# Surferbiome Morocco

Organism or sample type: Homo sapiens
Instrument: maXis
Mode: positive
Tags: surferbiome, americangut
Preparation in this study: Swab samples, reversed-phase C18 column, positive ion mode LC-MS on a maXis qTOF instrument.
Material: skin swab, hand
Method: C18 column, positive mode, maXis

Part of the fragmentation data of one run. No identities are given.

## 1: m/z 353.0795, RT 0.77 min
s (>20%):
353.079
m (5-20%):
351.215 351.162 338.304 337.175 336.806 334.741 331.338 331.211 329.167 327.219 327.165 325.201 323.697 319.910 314.853 307.942 307.213 307.102 303.185 300.845 295.163 290.927 286.929 272.925 266.906 265.135 264.870 255.895 250.908 246.866 208.913 207.118 169.956 157.984 84.957

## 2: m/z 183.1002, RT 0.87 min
s (>20%):
183.099 161.972 159.969 141.956 137.105 123.077 121.116 97.969
m (5-20%):
178.980 177.990 171.028 169.053 165.094 165.019 160.971 154.990 151.156 148.976 141.980 137.063 130.968 126.053 125.059 123.044 116.971 113.053 112.954 111.078 110.082 105.073 103.920 99.968 97.064 96.053 85.060 83.954

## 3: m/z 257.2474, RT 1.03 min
s (>20%):
257.247 255.078 239.124 239.079 238.225 236.085 234.058 228.009 224.174 222.116 203.140 191.024 187.165 181.127 176.154 164.086 163.077 162.995 159.140 145.124 145.016 142.996 137.096 131.104 129.088 126.108 124.118 122.109 117.086 111.098 108.089 105.032 102.973 97.116 89.057
m (5-20%):
160.994

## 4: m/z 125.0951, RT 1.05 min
s (>20%):
125.092 117.958 116.937 84.957 84.895 82.070
m (5-20%):
118.120

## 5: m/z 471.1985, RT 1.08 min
s (>20%):
460.901 426.278 421.061 365.122 343.188 339.116 338.107 337.106 321.209 309.976 307.081 269.145 262.127 261.115 243.125 233.075 190.045 171.072 86.093
m (5-20%):
452.748 443.779 426.180 369.152 366.191 340.112 337.704 337.029 333.665 312.146 283.157 283.123 268.128 254.295 229.079 157.158
w (<5%):
229.793

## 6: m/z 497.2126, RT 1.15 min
s (>20%):
365.136 338.111 337.107
m (5-20%):
464.171 447.971 417.280 377.197 369.985 366.205 366.144 353.090 351.042 339.118 326.025 273.115 270.866 251.159 237.127 235.084 227.085 225.112 212.943 210.060 209.047 207.032 205.051 203.123 185.088 183.096 157.080 133.050
w (<5%):
400.287 340.200 338.182 337.985 269.043

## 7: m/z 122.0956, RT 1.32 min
s (>20%):
122.099 111.035 107.012 106.072 105.069 105.035 105.008 102.032 100.037 95.083 91.024 84.957

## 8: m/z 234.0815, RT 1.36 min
s (>20%):
234.081 231.087 228.962 217.058 213.044 198.249 184.061 164.978 145.033 144.995 122.091 111.045 107.049 105.031
m (5-20%):
103.917

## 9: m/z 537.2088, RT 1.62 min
s (>20%):
519.019 354.077 339.108 338.101 337.105 267.162 233.080 225.107
m (5-20%):
516.202 500.177 499.253 476.106 456.333 454.915 438.984 393.082 365.149 348.979 348.938 327.200 326.137 324.985 317.131 304.980 273.017 266.990 265.248 261.066 254.054 241.031 240.911 239.088 226.149 213.079 197.010 167.071

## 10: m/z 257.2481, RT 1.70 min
s (>20%):
257.247 248.091 247.957 240.149 239.152 239.127 236.094 223.134 221.190 197.111 197.052 181.085 179.068 177.166 175.929 166.073 165.119 163.076 133.085 132.982 127.075 127.037 124.043 123.075 117.089 115.112 109.101 107.084 101.058 100.071 97.102
m (5-20%):
214.134 213.820

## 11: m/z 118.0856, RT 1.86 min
s (>20%):
118.086
m (5-20%):
106.038 100.073 97.010

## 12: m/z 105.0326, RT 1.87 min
s (>20%):
105.032 79.021
m (5-20%):
98.084

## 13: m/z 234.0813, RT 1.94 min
s (>20%):
234.082 231.223 222.887 221.013 217.099 214.958 203.985 194.094 192.999 190.088 176.106 110.976 107.086
m (5-20%):
192.958 162.204
w (<5%):
202.220 78.899

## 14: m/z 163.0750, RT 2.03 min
s (>20%):
163.074 160.059 137.096 122.061 106.036 105.032 97.990
m (5-20%):
156.073 150.026 139.983 127.993 125.097 91.052
w (<5%):
141.001

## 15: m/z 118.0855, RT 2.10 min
s (>20%):
118.086
m (5-20%):
115.978

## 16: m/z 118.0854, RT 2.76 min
s (>20%):
118.086 82.959
m (5-20%):
99.089

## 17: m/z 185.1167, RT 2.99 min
s (>20%):
185.115 170.055 167.105 166.137 151.070 141.954 139.114 133.069 132.977 125.098 125.057 110.103 98.968 85.065 84.961 80.958

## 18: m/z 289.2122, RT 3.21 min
s (>20%):
289.210 170.153
m (5-20%):
287.158 274.187 273.171 271.285 271.120 271.092 268.112 268.086 263.084 258.071 252.087 251.160 249.019 243.203 228.099 214.137 211.090 182.054 181.052 175.076 173.135 171.158 170.179 161.097 137.096 133.103 129.075 127.104 123.043 107.066 107.046 105.031 98.035 95.049

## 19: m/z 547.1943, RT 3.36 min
s (>20%):
338.108 337.105
m (5-20%):
233.078
w (<5%):
339.111

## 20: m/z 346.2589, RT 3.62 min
s (>20%):
346.259 228.162
m (5-20%):
331.287 331.150 309.211 292.203 291.164 276.202 276.060 269.167 251.210 249.082 238.728 233.083 232.161 223.157 222.134 211.127 211.106 199.118 175.145 175.105 173.116 164.077 163.076 156.129 155.104 154.194 143.112 139.116 109.079 106.040 105.034 95.087 89.058 86.060

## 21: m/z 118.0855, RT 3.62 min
s (>20%):
118.086
m (5-20%):
106.201 87.044
w (<5%):
84.669

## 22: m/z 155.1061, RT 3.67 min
s (>20%):
155.105 142.013 127.117 119.087 113.057 113.008 109.101 105.031 99.075 97.059 95.084 85.032

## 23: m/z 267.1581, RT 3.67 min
s (>20%):
252.118 251.223 251.201 251.177 250.269 249.143 233.218 233.200 233.150 221.205 209.111 209.076 207.201 205.084 203.140 191.104 191.068 188.145 187.133 187.113 183.102 182.019 178.112 173.096 173.062 171.119 153.102 122.063 121.098 119.096 112.080 111.079 109.063 107.084 105.033 91.049

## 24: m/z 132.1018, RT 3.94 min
s (>20%):
132.101 86.095
m (5-20%):
115.085 113.966 94.897 90.971 87.100 75.049

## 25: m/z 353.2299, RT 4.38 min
s (>20%):
353.231 351.213 333.727 295.153 259.181 235.159 235.134 214.157 175.076 113.063
m (5-20%):
351.177 337.270 334.188 321.120 319.193 317.146 313.148 301.215 296.928 252.163 237.103 236.262 235.057 231.139 223.124 215.025 175.114 174.089 133.096 130.114 121.035 119.090 114.091 109.102 88.039 81.069

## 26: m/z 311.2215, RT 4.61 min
s (>20%):
311.218 309.210 295.231 295.187 294.256 293.212 292.197 291.191 287.185 275.245 275.200 267.198 262.816 259.173 239.107 211.131 207.144 163.079 159.120 155.139 155.106 153.088 151.107 141.091 139.114 131.086 130.070 125.095 119.083 109.114 104.070 97.065 95.085 93.067 91.054 83.046

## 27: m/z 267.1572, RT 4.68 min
s (>20%):
267.157 251.194
m (5-20%):
263.090 252.125 251.233 250.193 249.182 249.152 248.104 247.087 245.104 245.041 231.139 224.162 205.168 198.150 195.140 190.129 161.130 155.148 131.081 112.085 109.097 99.079 95.081 82.065 74.951
w (<5%):
185.111 173.096

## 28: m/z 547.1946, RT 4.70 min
s (>20%):
338.107 337.106
m (5-20%):
545.335 358.162 339.116 337.225 337.178 336.230 335.186 307.129 282.194 254.142 243.152 234.083 233.078 221.138 219.054 217.173 210.115 201.116 193.107 190.117 179.118 177.111 176.156 175.094 168.103 165.126 155.098 152.083 135.104 133.083 117.090 116.078 102.066 99.045

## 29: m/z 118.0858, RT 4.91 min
s (>20%):
118.086
m (5-20%):
116.042
w (<5%):
93.826

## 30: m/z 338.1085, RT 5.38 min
s (>20%):
338.107 336.227 321.244 307.049 297.198 259.168 242.066 228.174 204.153 186.167
m (5-20%):
336.284 324.036 303.704 301.207 299.152 273.184 272.202 269.269 265.196 259.203 258.189 257.845 247.206 246.737 227.199 222.078 217.955 213.128 180.096 173.135 165.124 142.122 128.074 117.087 97.061 85.100

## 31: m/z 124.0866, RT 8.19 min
s (>20%):
124.087
m (5-20%):
117.895 107.064 91.081
w (<5%):
112.097

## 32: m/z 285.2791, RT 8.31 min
s (>20%):
285.276
m (5-20%):
265.258 252.133 248.250 243.224 215.199 201.178 196.177 187.167 185.154 179.925 177.163 171.137 167.189 153.131 141.166 132.112 121.099 121.065 116.078 115.074 109.099 107.084 103.077 97.063 95.087 85.100
w (<5%):
238.820 216.201 137.061 89.060

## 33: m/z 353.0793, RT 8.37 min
s (>20%):
353.083 351.215 351.134 337.360 337.312 332.308 331.301 327.283 327.160 324.333 321.162 315.311 313.289 312.300 308.154 294.009 283.033 251.235 251.175 227.247 227.178 226.089 221.219 189.032 186.113 181.162 174.154 160.122 151.121 135.872 132.103 127.101 122.104 115.108 90.095 85.962

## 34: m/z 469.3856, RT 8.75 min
s (>20%):
469.387 467.457 254.247
m (5-20%):
467.375 466.285 453.344 430.417 412.361 391.181 386.461 366.145 330.293 291.238 286.293 285.293 284.258 284.211 271.242 270.241 268.144 267.318 267.284 256.251 255.253 255.249 247.253 239.149 233.183 214.186 185.155 184.082 162.133 161.034 157.123 147.114 80.943
